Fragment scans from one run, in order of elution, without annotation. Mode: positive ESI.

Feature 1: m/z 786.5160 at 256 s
<mz>786.5167 184.0717 59.0624 396.2864 768.5708 88.1131 769.4651 726.4966 413.2592 394.2953 301.1387</mz>
<intensity>100 19 6 4 2 1 1 1 1 1 1</intensity>

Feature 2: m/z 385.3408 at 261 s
<mz>385.3424 368.3607 344.3509 368.3459 192.1772 97.0900 210.1832 180.1750 326.3418 59.0623 176.1647 190.1597 81.0722 124.1093 96.0750 367.3379 332.3345 324.3326 350.3474 264.9569 95.0842 226.1774 367.1985 350.3148 138.1336 209.1992 55.0575 299.0322</mz>
<intensity>100 19 16 13 13 11 10 10 9 8 7 7 5 5 5 4 4 4 4 4 4 4 3 3 3 3 2 2</intensity>

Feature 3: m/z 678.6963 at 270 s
<mz>340.3469 339.3445 341.3505 338.3415 322.3180 323.3220 341.0947 304.3075 321.3141 305.3105 324.3245</mz>
<intensity>100 89 31 29 12 9 6 5 4 4 2</intensity>

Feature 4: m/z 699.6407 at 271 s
<mz>361.3266 362.3288 360.3228</mz>
<intensity>100 55 49</intensity>

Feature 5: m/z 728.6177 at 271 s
<mz>391.2832 149.0228 279.1592 167.0335 261.1473 113.1325 728.6125</mz>
<intensity>100 38 13 12 5 4 3</intensity>

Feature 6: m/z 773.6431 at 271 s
<mz>436.3101 773.6403 376.2889 435.4001 419.3145 436.4008 184.0728</mz>
<intensity>100 58 9 4 3 2 2</intensity>

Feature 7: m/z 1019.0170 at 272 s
<mz>344.3493 681.6816 1019.0129 343.3496</mz>
<intensity>100 82 18 4</intensity>

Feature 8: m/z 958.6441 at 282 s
<mz>621.3051 958.6360 565.2448 509.1832 335.1759</mz>
<intensity>100 33 11 9 3</intensity>

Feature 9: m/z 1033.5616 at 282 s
<mz>1033.5580 643.2884 413.2647 621.2974</mz>
<intensity>100 93 53 3</intensity>

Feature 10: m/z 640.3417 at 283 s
<mz>623.3132 511.1907 567.2538 640.3406 510.1891 566.2510 455.1289 622.3135 336.1807 454.1261 280.1188 223.0520 337.1840 279.1150 509.1842 224.0560 335.1784</mz>
<intensity>100 26 23 16 14 7 6 5 4 3 3 3 3 3 2 2 2</intensity>

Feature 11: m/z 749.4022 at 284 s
<mz>749.4016 129.1023 643.2917 87.0566 129.0532 719.2853 622.3146 184.0703 629.3159</mz>
<intensity>100 99 81 24 7 5 3 3 2</intensity>

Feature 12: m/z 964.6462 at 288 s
<mz>964.6481 627.3148 645.3267 344.3493 621.3076 626.3145</mz>
<intensity>100 48 20 3 2 1</intensity>

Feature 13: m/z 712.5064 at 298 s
<mz>712.5121 88.1124 621.3157 694.3680 623.3057 694.3433 641.2952 624.3122 643.2892 695.4042 622.3013 695.5017 644.2848 184.0715 89.1158 621.2772 677.4981 682.4149 626.3079 625.4367 526.7470 510.1749 694.3246 668.3032 623.4211 606.3221 335.1836 74.0624</mz>
<intensity>100 19 8 8 7 4 3 3 2 2 2 2 2 2 2 2 1 1 1 1 1 1 1 1 1 1 1 1</intensity>

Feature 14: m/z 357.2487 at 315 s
<mz>357.2500 340.3569 348.2437 162.9452 236.2345 264.2590 118.9180 256.9652 180.9545 239.1421 338.9670 237.0047 296.9491 234.9088 86.0976 107.0889 250.1875 184.0715 136.9288 93.0707 222.0168 304.3025 296.9734 240.0308 190.9466 327.7137 57.0732 214.9521</mz>
<intensity>100 87 30 27 12 9 8 8 7 6 5 5 5 5 5 4 4 3 3 3 3 3 3 3 2 2 2 2</intensity>

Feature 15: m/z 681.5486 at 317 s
<mz>681.5501 622.4791 498.4858 468.4732 621.3172 474.4635</mz>
<intensity>100 34 17 4 3 2</intensity>

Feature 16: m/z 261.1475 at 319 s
<mz>98.9747 160.0011 158.9958 140.0015 160.0363 99.9785 88.1062</mz>
<intensity>100 65 59 53 27 20 4</intensity>

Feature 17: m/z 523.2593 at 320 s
<mz>523.2578 159.0792 215.0814 159.0205 131.0514 253.1233 419.2842 464.3367 107.0475 129.0707 144.0562 117.0753 463.2041 132.1360 141.0680 296.9478 131.0918 131.0842 147.0787 404.3116 121.0690 91.0542 443.3420</mz>
<intensity>100 29 11 9 6 4 4 4 4 3 3 3 3 2 2 2 1 1 1 1 1 1 1</intensity>

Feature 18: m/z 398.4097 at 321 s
<mz>59.0620 398.4076 340.3509 155.0260 357.2492</mz>
<intensity>100 49 19 5 5</intensity>

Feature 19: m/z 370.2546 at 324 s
<mz>370.2586 262.2548 162.9485 361.2557 240.0351 184.0770 222.0224 335.3247 104.1163 361.2361 325.3282 180.9646 93.0686 86.0956 180.9522 136.9296 118.9231</mz>
<intensity>100 25 25 12 4 4 4 3 2 2 2 2 1 1 1 1 1</intensity>

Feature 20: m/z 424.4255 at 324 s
<mz>59.0622 424.4240 407.3319 407.4052</mz>
<intensity>100 48 13 7</intensity>

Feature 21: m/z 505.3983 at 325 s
<mz>505.4007 59.0624 429.3889 386.2647 149.0241</mz>
<intensity>100 80 3 2 2</intensity>

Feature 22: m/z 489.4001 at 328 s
<mz>489.4046 59.0622 429.2215 431.3498 160.9946 204.9827 278.2062 472.3323 429.3766 317.1092 222.9900 183.1018 310.8889 246.9964 229.1150</mz>
<intensity>100 20 9 7 3 3 2 2 2 2 1 1 1 1 1</intensity>

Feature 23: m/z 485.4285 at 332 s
<mz>485.4325 59.0620 452.3656 467.3444 452.3452 468.4459 441.3751 450.4348 467.2679 425.3180 372.3810 260.9656 365.0024 89.1186 172.9803 173.0733 88.1153 132.1456 467.4188 467.4363 109.0992 186.0665 170.1028 337.0468 135.1141</mz>
<intensity>100 45 19 14 9 8 7 5 4 4 4 3 3 3 3 3 2 2 2 2 2 2 2 2 2</intensity>

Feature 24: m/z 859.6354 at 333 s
<mz>413.2651 469.3296 799.5226 469.3660 797.4561 283.0180</mz>
<intensity>100 29 15 8 4 3</intensity>

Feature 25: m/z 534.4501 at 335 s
<mz>534.4473 88.1125 219.1857 439.1074 256.9569 106.0841 457.1357 411.1043 517.4116</mz>
<intensity>100 86 5 4 4 4 3 3 2</intensity>

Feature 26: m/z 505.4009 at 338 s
<mz>59.0620 505.4032 445.3575 149.0238 165.0903</mz>
<intensity>100 88 7 6 4</intensity>

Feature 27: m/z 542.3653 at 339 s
<mz>507.3291 542.3684 225.0066 525.3302 525.3507 495.3014 253.0370 235.0169 271.0495 235.0342 314.2188 477.2656 243.0208 240.9958 237.0454 207.0005 524.3683</mz>
<intensity>100 94 58 14 14 14 13 11 10 9 9 8 6 6 4 4 3</intensity>

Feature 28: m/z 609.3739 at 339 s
<mz>609.3796 59.0633 184.0689</mz>
<intensity>100 19 3</intensity>

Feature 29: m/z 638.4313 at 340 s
<mz>621.3072 638.4306 509.1842 565.2510 88.1139 453.1237 621.3554 223.0523 335.1764 279.1146 271.2047</mz>
<intensity>100 36 22 17 10 6 5 5 5 3 2</intensity>

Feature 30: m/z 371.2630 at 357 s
<mz>371.2650 362.2655 162.9459 264.2657 268.2646 354.3627 184.0679 147.0610 354.3813 59.0673 136.9355 354.2651 67.0511 59.0618</mz>
<intensity>100 32 21 16 6 5 3 3 3 3 2 2 1 1</intensity>

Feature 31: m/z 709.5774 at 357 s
<mz>709.5790 650.5087 526.5118 184.0722 502.5039 496.5069 520.5043 703.5468 280.2675 264.2637</mz>
<intensity>100 25 15 3 2 1 1 1 1 1</intensity>

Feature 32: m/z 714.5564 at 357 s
<mz>703.5697 714.5591 184.0725 666.4789 542.4849 573.4897 502.4859 704.5750 697.5417 280.2564 520.4875 520.5160</mz>
<intensity>100 47 40 38 25 17 5 4 3 3 3 2</intensity>

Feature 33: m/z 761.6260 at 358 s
<mz>703.5681 184.0727 756.5211</mz>
<intensity>100 33 2</intensity>

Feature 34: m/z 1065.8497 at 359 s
<mz>1065.8440 703.5670 725.5587 184.0735 704.5804 714.5602 666.4781 542.4986</mz>
<intensity>100 94 47 15 11 8 7 6</intensity>

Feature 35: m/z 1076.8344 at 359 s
<mz>725.5497 1076.8306 666.4744 726.5510 542.4857</mz>
<intensity>100 79 17 5 5</intensity>

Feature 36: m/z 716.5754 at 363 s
<mz>716.5720 184.0727 698.5530 185.0767 536.5083 575.4918 518.4958 264.2696 518.4789 704.5770 609.2627 464.3585 520.5091 252.2673 705.6039 668.4890 554.5192 699.5114 667.4816 536.4816 706.6033 703.5544 703.5710 371.1055 627.2721 543.4991 186.0790 125.0004</mz>
<intensity>100 31 19 6 5 5 4 3 2 2 2 2 1 1 1 1 1 1 1 1 1 1 1 1 1 1 1 1</intensity>

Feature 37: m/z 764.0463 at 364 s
<mz>764.0471 725.5499 184.0715 703.5743 623.4990 734.0319 704.5689 726.5448 666.4785 705.5615 542.4891 704.5078 667.4899 743.4506 730.5313 623.9258 444.2204 704.5951 502.3243 185.0773 543.4772 580.4907 622.4930 756.5428 474.2839 705.5955 504.3376 503.3306</mz>
<intensity>100 53 32 24 17 14 14 13 13 12 8 6 5 4 4 4 4 4 4 4 4 3 3 3 3 2 2 2</intensity>

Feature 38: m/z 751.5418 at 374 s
<mz>692.4969 579.5321 568.5057 184.0748 703.5699</mz>
<intensity>100 76 68 12 11</intensity>

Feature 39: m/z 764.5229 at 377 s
<mz>764.5289 623.5007 579.5311 184.0737 706.5336</mz>
<intensity>100 80 18 11 2</intensity>

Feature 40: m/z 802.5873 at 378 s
<mz>802.5882 184.0734 782.5666 744.5494 781.5499 780.5523 619.4684 743.4631 219.1742 478.3234 526.3248 220.1806 502.3247 527.3304 783.5776 800.0228 479.3249 674.4380</mz>
<intensity>100 23 20 9 4 4 2 2 1 1 1 1 1 1 1 1 1 1</intensity>

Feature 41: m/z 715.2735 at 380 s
<mz>184.0753 574.4903</mz>
<intensity>100 35</intensity>

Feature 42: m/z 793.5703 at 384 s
<mz>184.0728 782.5663 758.5679 759.5684 760.5631 780.5441 185.0755 745.4660 621.4814 784.5498 785.5668 783.5673 761.5675 784.5854 783.5427 580.5425 652.5303 761.5988 124.9995 186.0758</mz>
<intensity>100 42 30 27 22 17 14 7 7 7 6 5 4 3 3 3 3 2 2 2</intensity>

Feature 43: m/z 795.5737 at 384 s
<mz>795.5688 579.5322 184.0726 185.0746 782.5369 758.5691 778.5476 783.5598 654.5468 780.5359 781.5444 760.5761 759.5574 759.5835 778.5243 772.4894</mz>
<intensity>100 36 22 3 3 2 2 2 2 2 2 1 1 1 1 1</intensity>

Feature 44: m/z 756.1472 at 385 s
<mz>184.0730 752.5928 734.5472 733.5538 86.1008 735.5325 124.9987</mz>
<intensity>100 4 4 4 3 3 3</intensity>

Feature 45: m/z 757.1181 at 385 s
<mz>184.0716 754.5473 185.0765 502.3244 755.5389 124.9984 696.4586 733.5479 732.5464 732.5613 86.0975</mz>
<intensity>100 5 5 4 3 3 3 3 3 2 2</intensity>

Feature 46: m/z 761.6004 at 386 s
<mz>184.0727 185.0756 186.0770 187.0800 759.1431 124.9994</mz>
<intensity>100 45 34 4 4 3</intensity>

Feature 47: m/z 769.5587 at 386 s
<mz>758.5613 769.5582 184.0723 580.5319 760.5691 761.5735 721.4708 759.5664 597.4790 762.5809 575.4990 579.5257 502.3252 752.5424 185.0758 628.5248</mz>
<intensity>100 36 32 30 18 15 15 14 12 7 4 3 3 3 2 2</intensity>

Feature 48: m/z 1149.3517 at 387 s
<mz>758.5638 782.5643 759.5638 184.0722 780.5450 781.5468 783.5607</mz>
<intensity>100 47 14 11 8 8 4</intensity>

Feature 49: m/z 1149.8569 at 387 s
<mz>758.5642 759.5668 782.5652 783.5652 184.0726 781.5493 780.5499</mz>
<intensity>100 54 49 28 13 5 4</intensity>

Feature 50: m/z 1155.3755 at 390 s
<mz>758.5653 759.5685 760.5718 184.0729</mz>
<intensity>100 90 26 10</intensity>

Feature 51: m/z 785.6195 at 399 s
<mz>184.0724 185.0757 783.0715 124.9999 86.0975</mz>
<intensity>100 41 10 7 2</intensity>

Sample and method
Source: Homo sapiens
Clinical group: control
Material: plasma
Project: Metabolomics Workbench ST000669 - GNPS - Characterization of Retinal Exudates in Coats Disease - lipid profile
Accession: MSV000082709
